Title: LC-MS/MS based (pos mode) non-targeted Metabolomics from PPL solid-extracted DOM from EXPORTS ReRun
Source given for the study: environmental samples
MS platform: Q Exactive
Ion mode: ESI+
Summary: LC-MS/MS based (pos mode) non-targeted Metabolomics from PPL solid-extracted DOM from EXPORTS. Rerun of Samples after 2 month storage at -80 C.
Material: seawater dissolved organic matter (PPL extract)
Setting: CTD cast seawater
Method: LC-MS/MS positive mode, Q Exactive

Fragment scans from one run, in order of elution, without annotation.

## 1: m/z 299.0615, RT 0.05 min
299.0617 <0.92>;
285.0280 <1.00>;
268.9965 <0.40>;
91.0580 <0.17>;
73.0473 <0.29>;
52.0181 <0.17>

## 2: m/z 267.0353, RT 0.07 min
267.0333 <0.20>;
265.0181 <0.23>;
252.9836 <0.30>;
236.9878 <0.12>;
229.0010 <0.31>;
103.0997 <0.12>;
91.0578 <0.86>;
73.0474 <1.00>;
60.0027 <0.14>;
56.0425 <0.09>

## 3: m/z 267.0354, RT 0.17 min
267.0331 <0.27>;
265.0200 <0.13>;
229.0013 <0.31>;
227.0193 <0.11>;
217.9430 <0.80>;
215.8053 <0.12>;
141.9472 <0.12>;
101.8673 <0.13>;
91.0580 <1.00>;
73.0475 <0.96>;
71.8782 <0.12>;
52.9003 <0.10>

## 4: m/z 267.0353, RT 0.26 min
267.0328 <0.26>;
265.0211 <0.27>;
252.9831 <0.27>;
251.0116 <0.10>;
229.0024 <0.32>;
217.9480 <0.47>;
91.0583 <0.76>;
79.0698 <0.08>;
73.0516 <0.13>;
73.0474 <1.00>;
61.8973 <0.09>

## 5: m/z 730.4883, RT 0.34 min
292.2286 <0.05>;
216.9338 <0.06>;
185.1590 <0.16>;
183.1622 <0.84>;
147.1857 <0.15>;
74.0970 <1.00>

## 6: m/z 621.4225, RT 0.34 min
185.1593 <0.13>;
183.1622 <0.52>;
147.1855 <0.10>;
74.0970 <1.00>

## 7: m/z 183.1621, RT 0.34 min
177.9563 <0.12>;
159.9693 <0.05>;
159.9455 <0.05>;
155.9746 <0.23>;
132.9592 <0.06>;
131.9743 <0.09>;
114.9483 <0.04>;
113.9639 <0.17>;
102.9486 <0.08>;
96.9378 <0.03>;
90.9477 <0.04>;
74.0970 <1.00>;
72.9378 <0.08>;
57.0707 <0.07>

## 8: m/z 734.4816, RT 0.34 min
185.1592 <0.43>;
183.1622 <0.46>;
147.1857 <0.13>;
74.0970 <1.00>

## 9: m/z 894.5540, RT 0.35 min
601.8232 <0.03>;
565.0726 <0.04>;
405.2844 <0.05>;
403.2886 <0.28>;
401.2946 <0.19>;
304.8841 <0.03>;
303.3275 <0.09>;
294.2278 <0.04>;
292.2280 <0.11>;
185.1591 <0.36>;
183.1621 <1.00>;
147.1854 <0.19>;
96.9259 <0.03>;
74.0970 <0.87>

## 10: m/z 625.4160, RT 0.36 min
303.3190 <0.05>;
217.1886 <0.13>;
217.1611 <0.12>;
185.1587 <0.33>;
183.1623 <0.29>;
147.1855 <0.11>;
103.9558 <0.03>;
74.0970 <1.00>

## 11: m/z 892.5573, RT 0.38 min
566.1676 <0.04>;
404.0639 <0.04>;
403.2904 <0.14>;
401.2943 <0.18>;
292.2285 <0.11>;
185.1593 <0.12>;
183.1623 <1.00>;
147.1856 <0.14>;
104.9139 <0.04>;
74.0970 <0.72>;
72.9131 <0.04>

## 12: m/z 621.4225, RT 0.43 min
185.1592 <0.13>;
183.1622 <0.55>;
147.1855 <0.10>;
74.0970 <1.00>

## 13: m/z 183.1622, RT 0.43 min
177.9565 <0.11>;
159.9693 <0.05>;
159.9453 <0.03>;
155.9747 <0.21>;
141.9582 <0.04>;
132.9589 <0.05>;
131.9743 <0.07>;
114.9481 <0.04>;
113.9640 <0.16>;
102.9487 <0.08>;
90.9478 <0.03>;
74.0970 <1.00>;
72.9377 <0.07>;
57.0706 <0.08>

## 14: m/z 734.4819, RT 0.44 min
294.2252 <0.04>;
185.1593 <0.52>;
184.1662 <0.03>;
183.1623 <0.51>;
147.1857 <0.14>;
75.1004 <0.03>;
74.0970 <1.00>

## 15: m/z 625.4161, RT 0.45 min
303.3306 <0.07>;
217.1905 <0.13>;
217.1635 <0.14>;
185.1591 <0.27>;
183.1623 <0.22>;
147.1856 <0.07>;
133.0747 <0.04>;
75.1002 <0.04>;
74.0971 <1.00>

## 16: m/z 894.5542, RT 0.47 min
791.0096 <0.05>;
409.6927 <0.04>;
403.2912 <0.27>;
401.2925 <0.16>;
303.3250 <0.09>;
300.2277 <0.04>;
294.2242 <0.09>;
292.2272 <0.08>;
209.9202 <0.04>;
185.1597 <0.31>;
183.1623 <1.00>;
147.1849 <0.15>;
117.9888 <0.04>;
74.0970 <0.83>;
69.9649 <0.04>;
67.9833 <0.04>

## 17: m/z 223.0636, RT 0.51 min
223.0643 <0.05>;
218.9832 <0.18>;
218.0873 <0.05>;
217.9373 <0.68>;
216.9360 <0.06>;
213.0612 <0.04>;
200.9227 <0.05>;
200.0764 <0.16>;
199.9268 <1.00>;
198.9262 <0.11>;
195.1006 <0.04>;
194.9832 <0.05>;
190.9887 <0.11>;
190.0920 <0.07>;
187.0815 <0.05>;
181.9603 <0.06>;
181.9159 <0.05>;
177.0913 <0.14>;
172.0813 <0.05>;
169.0709 <0.03>;
162.9932 <0.04>;
149.0959 <0.12>;
147.0308 <0.10>;
146.0297 <0.12>;
129.0204 <0.49>;
128.0193 <0.50>;
111.0099 <0.06>;
110.0088 <0.08>;
106.0041 <0.04>;
105.0034 <0.07>;
101.0254 <0.05>;
100.0244 <0.08>;
87.9938 <0.08>;
86.9930 <0.08>;
69.9835 <0.06>;
68.9827 <0.10>

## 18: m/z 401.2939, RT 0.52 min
390.9531 <0.03>;
373.9446 <0.30>;
372.9437 <0.87>;
354.9323 <0.09>;
332.9637 <0.05>;
316.9538 <0.09>;
277.9749 <0.04>;
276.9740 <0.20>;
259.9644 <0.25>;
258.9635 <1.00>;
248.9791 <0.07>;
241.9547 <0.10>;
240.9529 <0.46>;
230.9687 <0.10>;
219.9845 <0.09>;
218.9836 <0.54>;
216.9273 <0.06>;
212.9572 <0.03>;
200.9734 <0.05>;
190.9892 <0.05>

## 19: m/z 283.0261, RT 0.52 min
260.0103 <0.14>;
259.9642 <0.06>;
232.0154 <0.16>;
219.9848 <0.14>;
218.9836 <1.00>;
200.9729 <0.09>;
191.9894 <0.03>;
190.9885 <0.11>;
187.0631 <0.04>;
186.0612 <0.03>

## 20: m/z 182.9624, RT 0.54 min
172.9781 <0.11>;
162.9937 <1.00>;
160.0819 <0.05>;
153.0094 <0.32>;
144.9832 <0.14>;
134.9989 <0.54>;
126.9727 <0.04>;
116.9885 <0.20>;
98.9781 <0.09>

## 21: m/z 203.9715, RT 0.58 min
203.9722 <0.11>;
198.9926 <1.00>;
198.9709 <0.05>;
197.9916 <0.16>;
193.9874 <0.79>;
192.9863 <0.06>;
191.9892 <0.03>;
186.0607 <0.03>;
180.9819 <0.46>;
180.9602 <0.08>;
179.9812 <0.07>;
175.9768 <0.10>;
165.9923 <0.23>;
164.9910 <0.03>;
157.9663 <0.04>;
156.0079 <0.06>;
147.9821 <0.03>;
137.9973 <0.11>;
136.9964 <0.03>;
119.9866 <0.03>;
119.0361 <0.34>;
118.0349 <0.08>;
101.0256 <0.75>;
100.0247 <0.23>;
83.0149 <0.29>;
82.0143 <0.09>

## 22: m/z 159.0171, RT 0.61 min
159.0175 <0.04>;
154.0118 <0.10>;
136.0011 <1.00>;
117.9907 <0.81>;
99.9803 <0.24>;
58.9540 <0.13>

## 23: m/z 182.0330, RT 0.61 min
159.0173 <0.13>;
141.0062 <0.07>;
136.0011 <1.00>;
117.9907 <0.95>;
99.9803 <0.27>;
58.9540 <0.11>

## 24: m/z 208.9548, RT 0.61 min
208.9547 <0.76>;
204.0714 <0.17>;
186.0611 <0.72>;
180.9596 <0.11>;
176.0769 <0.17>;
158.0663 <0.29>;
90.9769 <0.10>;
84.9602 <0.04>;
82.9454 <0.97>;
80.9484 <1.00>;
75.9896 <0.03>

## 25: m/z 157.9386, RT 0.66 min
113.0599 <0.03>;
84.9601 <0.08>;
72.0814 <0.05>;
64.0164 <1.00>;
58.0658 <0.07>

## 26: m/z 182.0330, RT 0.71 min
163.9373 <0.04>;
159.0149 <0.21>;
141.0067 <0.06>;
136.0011 <1.00>;
120.0326 <0.04>;
117.9907 <0.88>;
102.0222 <0.13>;
100.0246 <0.03>;
99.9803 <0.26>;
84.0119 <0.04>;
58.9540 <0.09>

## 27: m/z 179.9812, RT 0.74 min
179.9813 <0.31>;
174.9751 <0.05>;
118.0352 <0.52>;
100.0247 <1.00>;
82.0143 <0.32>

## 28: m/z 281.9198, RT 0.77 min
201.9294 <0.11>;
164.9202 <0.06>;
80.9484 <0.07>;
64.0164 <1.00>

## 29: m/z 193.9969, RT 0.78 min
188.9910 <0.12>;
181.9962 <0.05>;
179.9810 <0.40>;
176.1093 <0.04>;
163.9857 <0.06>;
149.0590 <0.03>;
118.0353 <0.45>;
100.0247 <1.00>;
96.9957 <0.25>;
91.0242 <0.07>;
82.0143 <0.36>;
78.9854 <0.05>;
74.0970 <0.20>

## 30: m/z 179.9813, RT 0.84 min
179.9810 <0.30>;
174.9758 <0.05>;
118.0351 <0.47>;
100.0247 <1.00>;
82.0143 <0.34>

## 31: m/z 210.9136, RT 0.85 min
193.0971 <0.66>;
193.0593 <0.23>;
149.0657 <0.44>;
148.9771 <1.00>;
133.0652 <0.18>;
130.9664 <0.26>;
122.0597 <0.20>

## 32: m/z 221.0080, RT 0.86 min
221.0065 <0.04>;
203.1175 <0.05>;
203.0821 <0.04>;
197.9918 <1.00>;
179.9813 <0.54>;
176.1065 <0.03>;
175.1236 <0.05>;
175.0744 <0.04>;
118.0351 <0.18>;
100.0248 <0.42>;
91.0580 <0.11>;
82.0144 <0.19>;
73.0473 <0.09>;
71.0495 <0.04>;
58.0658 <0.05>;
57.0340 <0.05>

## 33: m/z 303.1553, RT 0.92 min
303.1587 <1.00>;
271.1295 <0.05>;
259.1638 <0.09>;
243.1344 <0.11>;
227.1413 <0.04>;
152.0711 <0.04>;
141.1022 <0.04>;
140.0706 <0.04>;
112.0762 <0.05>;
111.0919 <0.04>;
110.0604 <0.04>;
97.0767 <0.04>;
95.0633 <0.03>;
85.0288 <0.03>;
74.0967 <0.05>;
54.0653 <0.03>

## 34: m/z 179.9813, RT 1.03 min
179.9809 <0.29>;
174.9759 <0.04>;
163.0618 <0.04>;
162.0910 <0.16>;
156.9650 <0.04>;
152.1066 <0.03>;
118.0351 <0.48>;
100.0248 <1.00>;
82.0143 <0.33>;
80.0500 <0.03>

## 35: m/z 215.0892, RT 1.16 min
215.0889 <1.00>;
161.0332 <0.04>;
88.8879 <0.04>;
74.0971 <0.16>;
65.9026 <0.05>

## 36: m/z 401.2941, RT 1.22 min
307.7715 <0.05>;
183.1621 <0.05>;
183.0791 <0.05>;
139.0137 <0.04>;
116.0710 <0.04>;
74.0971 <1.00>

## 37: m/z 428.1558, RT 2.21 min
334.1076 <0.03>;
329.1009 <0.04>;
288.0875 <0.04>;
255.1000 <0.03>;
219.9504 <0.11>;
88.0398 <0.03>;
74.0970 <1.00>;
57.0706 <0.11>

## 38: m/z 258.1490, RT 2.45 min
258.1487 <1.00>;
230.0804 <0.03>;
201.0667 <0.02>;
198.1494 <0.02>;
166.1222 <0.02>

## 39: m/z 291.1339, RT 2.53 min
291.1328 <1.00>;
274.1058 <0.09>;
273.1560 <0.07>;
273.1214 <0.17>;
246.1121 <0.13>;
245.1234 <0.11>;
245.0834 <0.08>;
231.1009 <0.09>;
228.1026 <0.05>;
227.1075 <0.08>;
217.1219 <0.07>;
217.0850 <0.06>;
203.1060 <0.06>;
202.1227 <0.09>;
201.0905 <0.06>;
199.1111 <0.09>;
199.0736 <0.06>;
189.0906 <0.08>;
187.0757 <0.06>;
185.0967 <0.10>;
185.0600 <0.06>;
173.0957 <0.06>;
171.1173 <0.05>;
171.0807 <0.08>;
161.0955 <0.05>;
161.0597 <0.05>;
159.0800 <0.09>;
157.1008 <0.10>;
157.0643 <0.07>;
147.0801 <0.06>;
145.1010 <0.13>;
143.0852 <0.12>;
131.0861 <0.09>;
129.0705 <0.06>;
81.0704 <0.05>;
74.0970 <0.14>

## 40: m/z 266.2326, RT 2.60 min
248.1279 <0.09>;
248.0931 <0.04>;
234.1121 <0.06>;
220.0976 <0.04>;
195.0917 <0.06>;
74.0971 <1.00>;
57.0707 <0.08>
